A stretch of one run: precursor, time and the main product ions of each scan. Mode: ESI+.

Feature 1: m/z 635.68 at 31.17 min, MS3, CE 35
top [60-100%]: 626.310, 614.532, 332.289. high [25-60%]: 525.308, 565.891, 603.156, 521.192, 589.969. mid [5-25%]: 219.098, 598.136, 494.417, 575.319, 544.033, 268.297.

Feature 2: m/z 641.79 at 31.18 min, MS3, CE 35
top [60-100%]: 332.250, 632.409, 620.421. high [25-60%]: 614.358, 630.097, 219.079, 560.977. mid [5-25%]: 626.784, 604.104, 597.975, 531.487, 624.400, 627.673, 565.799.

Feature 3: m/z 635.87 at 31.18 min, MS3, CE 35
top [60-100%]: 614.461, 626.237. high [25-60%]: 332.192, 565.509, 591.991. mid [5-25%]: 612.971, 570.451, 620.974, 589.869, 561.045, 604.902, 608.528, 626.853, 623.978.

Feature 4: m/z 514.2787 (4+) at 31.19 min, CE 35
top [60-100%]: 641.716. high [25-60%]: 1978.055. mid [5-25%]: 635.745, 1979.391, 604.038, 796.098. low [0-5%]: 537.888, 505.835.

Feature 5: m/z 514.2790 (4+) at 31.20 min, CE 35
top [60-100%]: 641.667. mid [5-25%]: 1947.221, 1967.995, 635.668, 1961.676, 604.009, 796.093, 1939.370, 1992.204, 1923.456, 1964.000. low [0-5%]: 1979.031, 1986.908, 632.256.

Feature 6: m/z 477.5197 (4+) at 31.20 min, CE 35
top [60-100%]: 592.714. high [25-60%]: 531.336. mid [5-25%]: 586.641, 554.979, 796.772, 796.042.

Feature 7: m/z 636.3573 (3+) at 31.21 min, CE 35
top [60-100%]: 575.339. high [25-60%]: 862.338, 888.378, 531.385, 796.308, 732.708, 569.625. mid [5-25%]: 889.251, 863.272, 592.512, 797.185, 831.779, 444.277, 853.446.

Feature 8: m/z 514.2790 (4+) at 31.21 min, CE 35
top [60-100%]: 641.759. mid [5-25%]: 604.097, 635.622, 796.289.

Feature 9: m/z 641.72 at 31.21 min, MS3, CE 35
top [60-100%]: 620.407, 332.295. high [25-60%]: 632.449, 626.862. mid [5-25%]: 629.867, 614.139, 268.214, 595.974, 621.435, 597.663, 219.006, 333.202, 610.744, 575.652.

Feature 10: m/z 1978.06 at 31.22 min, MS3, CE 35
top [60-100%]: 1953.284, 1963.807, 1929.330, 1968.067, 1732.578, 1962.439. high [25-60%]: 1883.527, 1901.473, 1937.640, 1938.665, 1868.721, 1895.651, 1879.040, 1943.926.

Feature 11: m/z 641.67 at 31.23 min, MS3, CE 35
top [60-100%]: 332.284, 620.240. high [25-60%]: 632.272, 626.361, 604.067. mid [5-25%]: 614.348, 597.931, 531.307, 605.525, 268.239, 629.390, 627.177, 604.743, 218.984.

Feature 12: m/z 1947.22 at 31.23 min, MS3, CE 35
top [60-100%]: 1939.653. high [25-60%]: 1933.453, 1926.886. mid [5-25%]: 1910.937, 1881.913, 1829.469, 1889.004, 1913.036. low [0-5%]: 1932.433, 1928.483, 1897.929, 1942.030, 1916.692.

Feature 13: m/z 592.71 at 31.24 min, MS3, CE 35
top [60-100%]: 531.250. mid [5-25%]: 525.336.

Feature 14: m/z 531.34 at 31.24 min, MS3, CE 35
top [60-100%]: 499.002. high [25-60%]: 519.309. mid [5-25%]: 520.406, 463.665, 527.940, 504.596, 493.832, 466.919, 427.448, 463.032, 502.057, 459.380, 456.097, 522.066.

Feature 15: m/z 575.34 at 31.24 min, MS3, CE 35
top [60-100%]: 531.386. high [25-60%]: 525.128. mid [5-25%]: 444.471, 522.251. low [0-5%]: 481.667, 246.358.

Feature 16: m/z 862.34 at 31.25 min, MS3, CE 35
top [60-100%]: 796.216. high [25-60%]: 844.910, 853.743. mid [5-25%]: 444.215, 689.410, 836.158, 808.723, 840.299, 787.574, 592.794, 797.101, 782.213, 822.008, 730.716.

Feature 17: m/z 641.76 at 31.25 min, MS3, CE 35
top [60-100%]: 332.157, 620.147, 632.189. high [25-60%]: 620.825, 629.784, 604.066, 531.405, 598.190, 626.499. mid [5-25%]: 333.184, 614.250, 575.598, 219.039, 592.175.

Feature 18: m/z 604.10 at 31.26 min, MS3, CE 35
top [60-100%]: 582.824, 332.214. high [25-60%]: 576.969, 594.756. mid [5-25%]: 268.094, 566.168, 533.637, 198.942, 570.008, 222.341, 562.383, 191.301, 250.385.

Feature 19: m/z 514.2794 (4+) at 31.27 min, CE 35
top [60-100%]: 641.650. high [25-60%]: 1998.562. mid [5-25%]: 635.571, 603.921, 796.236, 1921.359, 537.880. low [0-5%]: 632.318, 1996.865.

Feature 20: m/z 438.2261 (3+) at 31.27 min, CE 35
top [60-100%]: 426.588. mid [5-25%]: 420.802, 583.985, 575.143.

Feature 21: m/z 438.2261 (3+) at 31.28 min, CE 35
top [60-100%]: 426.666. mid [5-25%]: 420.992, 584.056, 533.470. low [0-5%]: 575.229.

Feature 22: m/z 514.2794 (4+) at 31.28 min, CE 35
top [60-100%]: 641.781. mid [5-25%]: 635.808, 604.048, 796.302, 1930.297, 537.950, 1975.298, 505.797, 1990.825. low [0-5%]: 1986.938, 1997.072, 1963.668.

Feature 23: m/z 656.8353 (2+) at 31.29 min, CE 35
top [60-100%]: 648.261. mid [5-25%]: 691.400, 639.323, 605.385, 640.102, 622.437. low [0-5%]: 692.384.

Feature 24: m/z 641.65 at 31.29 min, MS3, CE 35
top [60-100%]: 332.214, 620.255. high [25-60%]: 632.511, 626.226, 629.828. mid [5-25%]: 219.171, 631.880, 614.233, 531.694, 604.021, 591.751, 603.401, 627.094, 531.076.

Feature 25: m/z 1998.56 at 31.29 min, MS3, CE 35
top [60-100%]: 1940.859, 1957.247, 1874.595, 1969.071, 1961.834. high [25-60%]: 1984.558, 1993.846, 1995.074, 1985.566, 1986.706, 1947.737, 1855.614. mid [5-25%]: 1991.520, 1896.754.

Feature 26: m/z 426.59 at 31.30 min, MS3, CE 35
top [60-100%]: 415.256. mid [5-25%]: 328.752, 411.483, 377.813, 414.581, 372.017, 383.632, 405.688, 302.905, 337.369, 406.365, 362.794.

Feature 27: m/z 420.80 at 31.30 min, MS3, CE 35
top [60-100%]: 362.750, 372.180, 406.122, 377.579. high [25-60%]: 319.919, 328.723, 302.940, 410.156, 415.027, 400.378. mid [5-25%]: 315.842, 406.873, 417.793, 311.693.

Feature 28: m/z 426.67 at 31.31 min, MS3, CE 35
top [60-100%]: 415.171. mid [5-25%]: 328.727, 383.727, 411.092, 406.519, 411.897, 378.125, 405.782, 372.124, 337.185. low [0-5%]: 172.876, 362.956.

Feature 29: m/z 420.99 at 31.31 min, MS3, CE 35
top [60-100%]: 372.149, 411.523. high [25-60%]: 394.480, 363.262, 362.520, 405.836, 415.053, 328.803, 320.446. mid [5-25%]: 345.946, 316.239, 303.019, 378.102, 372.896.

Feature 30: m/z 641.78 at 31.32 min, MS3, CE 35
top [60-100%]: 620.241, 332.217. high [25-60%]: 627.018, 620.926, 632.406, 630.286. mid [5-25%]: 531.272, 603.877, 560.856, 614.313, 219.098, 304.103, 629.620, 333.371.

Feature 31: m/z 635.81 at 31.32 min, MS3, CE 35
top [60-100%]: 626.220, 332.232. high [25-60%]: 624.610, 613.310, 566.218, 614.291, 521.806, 564.464. mid [5-25%]: 219.106, 621.216, 602.340, 268.173, 607.210, 598.148.

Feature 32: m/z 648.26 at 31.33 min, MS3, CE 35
top [60-100%]: 639.327, 604.428, 605.457. high [25-60%]: 630.660. mid [5-25%]: 574.905, 566.138, 552.857, 606.455, 631.401, 248.138, 468.168, 545.401, 450.412, 524.381.

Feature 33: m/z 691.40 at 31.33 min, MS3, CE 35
top [60-100%]: 527.423. high [25-60%]: 545.331, 673.469, 444.306. mid [5-25%]: 674.506, 429.448, 528.292, 457.325, 358.107, 656.645, 655.694, 447.210, 248.270, 283.360.

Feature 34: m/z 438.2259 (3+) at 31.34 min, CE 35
top [60-100%]: 426.572. mid [5-25%]: 420.904, 583.913. low [0-5%]: 533.538.

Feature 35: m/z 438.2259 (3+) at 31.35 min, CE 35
top [60-100%]: 426.655. mid [5-25%]: 420.944, 584.106, 575.205.

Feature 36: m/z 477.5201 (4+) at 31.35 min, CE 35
top [60-100%]: 592.518. high [25-60%]: 531.263. mid [5-25%]: 796.280, 586.571, 554.941, 1907.083. low [0-5%]: 468.842.

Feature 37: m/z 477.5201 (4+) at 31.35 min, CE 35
top [60-100%]: 592.618. mid [5-25%]: 531.330, 586.666, 555.028, 796.818, 796.069. low [0-5%]: 575.206.

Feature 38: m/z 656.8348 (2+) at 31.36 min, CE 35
top [60-100%]: 648.246. mid [5-25%]: 691.427, 639.333, 605.451, 640.119, 622.419. low [0-5%]: 604.481.

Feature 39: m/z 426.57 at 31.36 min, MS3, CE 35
top [60-100%]: 415.078. mid [5-25%]: 411.381, 405.773, 383.687, 328.738, 372.055.

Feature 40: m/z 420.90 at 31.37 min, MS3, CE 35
top [60-100%]: 362.578, 414.841, 411.394, 372.193. high [25-60%]: 405.661, 303.046, 328.659, 363.185. mid [5-25%]: 394.439, 297.066, 316.138, 381.843, 307.259, 295.040.

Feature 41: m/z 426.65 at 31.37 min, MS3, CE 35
top [60-100%]: 415.175. mid [5-25%]: 405.989, 378.033, 411.614, 383.723, 328.641, 302.892, 362.854. low [0-5%]: 372.246.

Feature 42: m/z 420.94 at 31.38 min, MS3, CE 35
top [60-100%]: 372.053, 362.624, 320.283, 406.290. high [25-60%]: 328.722, 302.837, 405.299, 411.260, 414.794, 382.343, 378.269, 345.696. mid [5-25%]: 396.812, 415.412.

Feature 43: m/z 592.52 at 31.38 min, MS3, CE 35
top [60-100%]: 531.203. mid [5-25%]: 525.276. low [0-5%]: 583.100.

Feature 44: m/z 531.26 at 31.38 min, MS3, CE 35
top [60-100%]: 521.830, 498.963, 516.744, 493.313. high [25-60%]: 519.375, 434.305, 455.236, 487.359, 451.340, 510.970, 516.128, 381.780. mid [5-25%]: 409.295, 504.461.

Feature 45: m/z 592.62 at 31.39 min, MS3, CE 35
top [60-100%]: 531.276. mid [5-25%]: 525.265, 583.138.

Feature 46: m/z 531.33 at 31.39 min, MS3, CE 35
top [60-100%]: 521.831, 519.540. high [25-60%]: 454.445, 487.864, 520.279, 493.502, 440.810, 450.610, 485.212. mid [5-25%]: 444.365, 494.730, 199.061, 525.478, 475.594.

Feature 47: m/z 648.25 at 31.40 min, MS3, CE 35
top [60-100%]: 639.290, 604.432, 605.474. high [25-60%]: 575.031. mid [5-25%]: 630.367, 566.040, 449.204, 535.452, 631.049, 617.126, 640.150, 468.371, 444.112, 527.394.

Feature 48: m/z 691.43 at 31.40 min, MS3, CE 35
top [60-100%]: 673.340, 527.380. high [25-60%]: 444.378, 545.321. mid [5-25%]: 429.285, 655.608, 316.142, 656.432, 528.266, 457.502, 375.444, 412.302, 382.221, 563.544.

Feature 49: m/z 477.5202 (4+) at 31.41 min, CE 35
top [60-100%]: 592.644. high [25-60%]: 531.347. mid [5-25%]: 586.602, 554.919, 796.008, 796.635. low [0-5%]: 575.377.

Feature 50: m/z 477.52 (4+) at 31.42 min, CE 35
top [60-100%]: 592.538. high [25-60%]: 531.249. mid [5-25%]: 586.567, 796.251, 554.810, 575.355, 1887.740. low [0-5%]: 1906.817, 583.292.

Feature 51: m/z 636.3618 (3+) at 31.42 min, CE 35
top [60-100%]: 575.343. high [25-60%]: 888.392, 531.332, 796.257, 862.126, 569.661, 862.779. mid [5-25%]: 592.566, 732.483, 831.794, 733.131, 889.179, 494.397, 853.790.

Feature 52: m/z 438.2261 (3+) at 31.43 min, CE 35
top [60-100%]: 426.601. mid [5-25%]: 420.886, 584.107. low [0-5%]: 533.491, 574.886.

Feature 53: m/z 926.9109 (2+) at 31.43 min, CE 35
top [60-100%]: 868.288, 1776.621, 806.220, 1561.643, 1070.124, 1773.212, 1783.589. high [25-60%]: 1719.862, 836.142, 1851.105, 895.281, 1847.232, 270.675, 772.468.

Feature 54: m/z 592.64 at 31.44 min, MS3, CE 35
top [60-100%]: 531.241. mid [5-25%]: 525.302, 532.024.

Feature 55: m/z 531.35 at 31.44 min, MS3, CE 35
top [60-100%]: 521.971. high [25-60%]: 498.893, 514.244, 493.531, 516.757. mid [5-25%]: 198.850, 469.092, 294.162, 412.542, 523.845, 382.745, 397.557, 504.921, 181.570.

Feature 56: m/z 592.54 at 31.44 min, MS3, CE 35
top [60-100%]: 531.189. mid [5-25%]: 525.156, 583.238.

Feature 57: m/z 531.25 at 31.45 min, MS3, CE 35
top [60-100%]: 519.513, 498.819, 521.688. high [25-60%]: 487.610, 516.096, 514.027, 465.081. mid [5-25%]: 494.256, 510.017, 181.096, 186.981, 493.529, 525.140, 184.923.

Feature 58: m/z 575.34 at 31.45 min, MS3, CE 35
top [60-100%]: 531.269. high [25-60%]: 525.331. mid [5-25%]: 444.258, 531.917, 522.336, 560.342, 567.032, 557.315, 404.762, 563.794. low [0-5%]: 558.723, 427.275.

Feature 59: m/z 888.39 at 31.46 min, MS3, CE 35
top [60-100%]: 796.257. mid [5-25%]: 787.457. low [0-5%]: 797.236.

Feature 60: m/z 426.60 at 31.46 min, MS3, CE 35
top [60-100%]: 415.067. mid [5-25%]: 411.331, 328.775, 383.820, 405.799, 362.672, 372.283, 337.392. low [0-5%]: 345.957, 368.655, 378.093, 351.314, 302.821.

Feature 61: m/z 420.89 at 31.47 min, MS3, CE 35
top [60-100%]: 372.398, 406.621, 405.752, 320.249, 328.345, 362.720. high [25-60%]: 411.322, 329.112, 377.765, 415.009, 381.038. mid [5-25%]: 303.271, 402.998, 191.532.

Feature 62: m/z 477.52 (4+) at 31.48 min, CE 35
top [60-100%]: 592.676. high [25-60%]: 531.296. mid [5-25%]: 586.728, 554.962, 796.065, 796.718, 1906.201. low [0-5%]: 630.957.

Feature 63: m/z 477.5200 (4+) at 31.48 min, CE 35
top [60-100%]: 592.535. high [25-60%]: 531.204. mid [5-25%]: 796.232, 586.550, 554.805, 593.346. low [0-5%]: 1893.891.

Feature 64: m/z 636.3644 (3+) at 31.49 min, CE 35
top [60-100%]: 575.333. high [25-60%]: 862.320, 888.320, 531.245, 796.385, 732.739. mid [5-25%]: 569.367, 592.673, 863.150, 627.677, 494.323, 889.169, 778.482, 853.423.

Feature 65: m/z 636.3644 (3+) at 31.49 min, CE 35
top [60-100%]: 575.218, 862.305, 888.333, 796.294. high [25-60%]: 531.331, 569.540, 732.476. mid [5-25%]: 494.316, 592.554, 584.136, 778.344, 739.724, 832.143, 586.492.

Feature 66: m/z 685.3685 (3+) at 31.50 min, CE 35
top [60-100%]: 961.876, 1970.458, 806.210, 641.649, 796.272. high [25-60%]: 862.378, 905.272, 1915.393, 1992.503, 632.400, 1981.171, 635.525, 1991.593. mid [5-25%]: 636.174.

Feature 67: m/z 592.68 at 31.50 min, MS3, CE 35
top [60-100%]: 531.293. mid [5-25%]: 525.280.

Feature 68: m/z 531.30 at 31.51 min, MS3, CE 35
top [60-100%]: 498.721, 465.055. high [25-60%]: 507.766, 519.456, 521.884, 513.270, 472.451, 502.828, 493.576, 455.669, 481.955. mid [5-25%]: 522.526, 346.810, 403.955.

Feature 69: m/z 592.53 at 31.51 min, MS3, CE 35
top [60-100%]: 531.195. mid [5-25%]: 525.288.

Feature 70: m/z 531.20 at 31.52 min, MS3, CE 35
top [60-100%]: 519.484, 493.681, 498.725, 513.770. high [25-60%]: 500.851. mid [5-25%]: 497.570, 450.385, 515.824, 477.550, 443.131, 496.378, 472.507, 199.117, 526.599.

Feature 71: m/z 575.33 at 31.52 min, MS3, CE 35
top [60-100%]: 531.217. high [25-60%]: 525.336. mid [5-25%]: 563.781, 444.348, 515.972, 557.642, 566.127, 404.963, 560.272. low [0-5%]: 519.168.

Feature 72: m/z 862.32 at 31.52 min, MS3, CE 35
top [60-100%]: 796.306. high [25-60%]: 845.036, 444.417, 787.347, 853.342. mid [5-25%]: 808.666, 739.417, 756.921, 805.567, 693.465, 797.068, 804.628, 836.272, 813.707.

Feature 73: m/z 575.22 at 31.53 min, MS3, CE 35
top [60-100%]: 531.263. high [25-60%]: 563.747. mid [5-25%]: 525.296, 444.330, 557.372, 487.376, 347.216, 521.597. low [0-5%]: 558.154, 246.053, 561.057.

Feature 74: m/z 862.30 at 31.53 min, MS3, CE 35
top [60-100%]: 796.016, 796.672, 844.750. high [25-60%]: 853.828, 739.820. mid [5-25%]: 689.244, 640.515, 756.486, 444.435, 823.146, 752.362, 840.456, 808.596, 787.432.

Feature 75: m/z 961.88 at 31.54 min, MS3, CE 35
top [60-100%]: 929.912, 796.050. high [25-60%]: 796.678, 921.044. mid [5-25%]: 787.618, 873.176, 907.684, 930.688, 790.497, 730.077, 806.490, 953.254, 688.633, 890.971.

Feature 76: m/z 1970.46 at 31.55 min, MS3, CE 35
top [60-100%]: 1911.414. mid [5-25%]: 1965.646, 1929.538, 1961.350, 1898.011, 1949.461, 1950.830, 1968.267, 1917.414, 1939.836, 1964.258, 1907.580, 1886.389, 1780.048.

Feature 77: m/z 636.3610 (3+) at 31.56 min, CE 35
top [60-100%]: 575.298. high [25-60%]: 531.306, 862.885, 796.732, 888.157, 862.119, 888.783, 732.673. mid [5-25%]: 796.055, 592.668, 569.540, 853.707, 831.767, 583.632.

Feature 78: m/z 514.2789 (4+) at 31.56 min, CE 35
top [60-100%]: 641.754. mid [5-25%]: 635.750, 796.278, 604.051. low [0-5%]: 538.070, 1949.325.

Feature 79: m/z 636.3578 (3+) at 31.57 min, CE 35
top [60-100%]: 575.265, 888.328, 862.344. high [25-60%]: 531.250, 796.212, 732.716, 569.528. mid [5-25%]: 592.570, 831.504, 1908.862, 586.599, 853.460, 444.348, 854.212.

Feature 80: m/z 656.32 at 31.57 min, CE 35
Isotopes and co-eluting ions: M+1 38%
top [60-100%]: 524.291. mid [5-25%]: 472.382, 639.396, 411.232, 506.285, 638.578, 496.402. low [0-5%]: 569.429, 455.124.

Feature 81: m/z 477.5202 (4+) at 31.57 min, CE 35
top [60-100%]: 592.701. mid [5-25%]: 531.298, 586.673, 796.269, 554.842.

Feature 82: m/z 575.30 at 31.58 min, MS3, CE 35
top [60-100%]: 531.354. mid [5-25%]: 525.334, 522.012, 563.520, 493.517, 444.373, 557.818, 560.230. low [0-5%]: 540.728.

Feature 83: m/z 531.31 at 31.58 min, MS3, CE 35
top [60-100%]: 519.495, 499.010, 487.545, 522.279, 493.969, 516.444. high [25-60%]: 467.862, 482.070. mid [5-25%]: 344.238, 523.601, 294.022, 323.213, 490.911, 455.559.

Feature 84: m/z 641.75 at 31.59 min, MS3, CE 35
top [60-100%]: 620.436, 332.229. high [25-60%]: 531.300, 632.117. mid [5-25%]: 629.963, 632.723, 626.895, 219.075, 598.041, 603.958, 268.150, 333.248, 608.272, 614.135.

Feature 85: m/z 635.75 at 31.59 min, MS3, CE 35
top [60-100%]: 332.235. high [25-60%]: 626.248, 614.835, 605.473, 597.730, 594.355, 614.136, 564.562. mid [5-25%]: 518.386, 333.226, 628.297, 218.932, 304.291, 592.367.

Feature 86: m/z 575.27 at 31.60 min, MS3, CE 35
top [60-100%]: 531.239. high [25-60%]: 525.311. mid [5-25%]: 521.701, 563.491, 444.462, 516.373. low [0-5%]: 560.309.

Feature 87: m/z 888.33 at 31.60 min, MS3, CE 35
top [60-100%]: 796.209. mid [5-25%]: 787.264.

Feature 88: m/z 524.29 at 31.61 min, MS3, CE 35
top [60-100%]: 506.357. mid [5-25%]: 324.272, 340.325, 496.382, 437.337, 393.290, 409.306, 494.368, 411.249, 427.225, 312.200. low [0-5%]: 227.054.

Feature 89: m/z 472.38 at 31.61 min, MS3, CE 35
top [60-100%]: 340.317, 455.368. high [25-60%]: 227.071, 246.223, 454.563.

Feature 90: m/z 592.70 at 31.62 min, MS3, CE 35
top [60-100%]: 531.278. mid [5-25%]: 525.306, 583.337.

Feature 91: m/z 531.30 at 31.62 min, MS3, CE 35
top [60-100%]: 516.206, 487.690. high [25-60%]: 522.089, 513.383, 422.399, 510.493, 519.794. mid [5-25%]: 498.772, 450.678, 504.388, 455.386, 171.140, 478.308, 489.039.

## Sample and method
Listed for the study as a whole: food metagenome, blank sample
Mass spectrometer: LTQ-FT (Thermo Fisher Scientific)
Run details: food: Yogurt; organism: food metagenome
Study: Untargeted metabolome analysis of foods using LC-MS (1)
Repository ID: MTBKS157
